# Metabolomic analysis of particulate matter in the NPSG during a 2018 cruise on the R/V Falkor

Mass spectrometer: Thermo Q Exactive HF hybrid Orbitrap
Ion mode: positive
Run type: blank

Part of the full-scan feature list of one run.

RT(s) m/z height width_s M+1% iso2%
1039 209.154 3.2e4 91 - -
1040 503.912 3.6e4 92 - -
1041 285.030 3.3e4 45 - -
1041 437.997 3.2e4 23 - -
1042 220.118 3.3e4 25 - -
1043 143.055 7.0e4 308 - -
1043 130.967 5.7e4 200 - -
1043 168.102 3.7e4 57 - -
1043 136.000 3.3e4 23 - -
1045 172.097 3.5e4 107 - -
1048 240.998 1.0e5 288 - -
1048 122.689 3.5e4 23 - -
1048 244.154 3.2e4 33 - -
1051 191.957 4.7e4 204 - -
1051 188.923 3.9e4 98 - -
1052 278.211 3.8e4 135 - -
1053 90.055 3.5e4 51 - -
1054 99.971 3.1e4 39 - -
1055 274.274 3.4e4 62 - -
1056 199.133 3.2e4 36 - -
1059 134.999 1.1e5 211 - -
1059 119.036 6.5e4 254 - -
1060 328.978 5.2e4 266 - -
1060 138.066 3.6e4 14 - -
1060 98.990 3.6e4 14 - -
1060 132.066 3.2e4 28 - -
1060 103.087 3.2e4 18 - -
1061 168.102 3.5e4 17 - -
1062 152.107 3.1e4 6 - -
1064 125.020 1.4e5 310 - -
1064 60.064 4.3e4 126 - -
1068 336.326 5.0e4 146 - -
1069 106.038 3.3e4 70 - -
1072 329.964 3.2e4 11 - -
1074 105.066 3.6e4 115 - -
1075 150.091 3.5e4 143 - -
1076 83.050 3.5e4 83 - -
1076 267.976 3.3e4 43 - -
1077 111.067 4.2e4 126 - -
1078 72.081 2.5e5 23 - -
1078 96.056 4.2e4 19 - -
1078 376.233 3.2e4 91 - -
1079 498.950 3.7e4 29 - -
1080 143.030 2.4e5 270 16 15
1080 140.997 1.1e5 166 - -
1080 182.024 1.0e5 160 - -
1080 173.117 3.3e4 52 - -
1080 136.076 3.2e4 78 - -
1080 114.055 3.1e4 73 - -
1081 130.933 1.0e5 218 - -
1082 232.119 5.5e4 310 - -
1082 212.074 4.9e4 31 - -
1082 172.152 3.2e4 30 - -
1082 285.030 3.1e4 38 - -
1083 103.087 3.3e4 39 - -
1084 140.082 4.4e4 102 - -
1084 309.041 3.2e4 13 - -
1086 112.087 3.5e4 50 - -
1087 102.536 3.4e4 6 - -
1087 136.000 3.1e4 33 - -
1088 101.985 9.8e4 302 - -
1088 84.045 3.7e4 147 - -
1097 290.269 3.6e4 96 - -
1097 151.035 3.3e4 171 - -
1100 95.050 9.8e4 41 - -
1100 239.985 9.5e4 179 - -
1103 237.987 2.2e5 154 - -
1105 153.127 3.2e4 24 - -
1105 301.164 3.2e4 36 - -
1106 98.991 4.0e4 35 - -
1107 245.139 3.1e4 26 - -
1109 136.996 3.3e4 7 - -
1115 238.988 8.4e4 174 - -
1115 102.029 3.4e4 158 - -
1117 140.082 4.1e4 18 - -
1118 122.072 5.2e4 115 - -
1119 142.048 3.7e4 52 - -
1120 136.000 3.4e4 30 - -
1122 244.191 3.1e4 85 - -
1128 120.033 7.7e4 284 - -
1128 115.956 3.2e4 24 - -
1129 95.050 9.5e4 18 - -
1130 244.154 3.2e4 30 - -
1131 98.991 7.5e4 29 - -
1131 253.965 6.5e4 97 - -
1131 99.988 3.3e4 99 - -
1132 116.002 2.9e5 309 - -
1132 151.148 3.5e4 52 - -
1132 96.056 4.4e4 32 - -
1132 138.066 3.3e4 47 - -
1133 112.062 5.1e4 16 - -
1134 144.031 3.3e4 63 - -
1135 132.966 1.7e5 250 - -
1135 145.028 4.2e4 60 - -
1135 301.165 3.3e4 32 - -
1136 167.071 3.4e4 66 - -
1137 85.077 8.6e4 7 - -
1137 103.087 4.1e4 49 - -
1138 196.961 4.3e4 175 - -
1138 136.076 3.4e4 81 - -
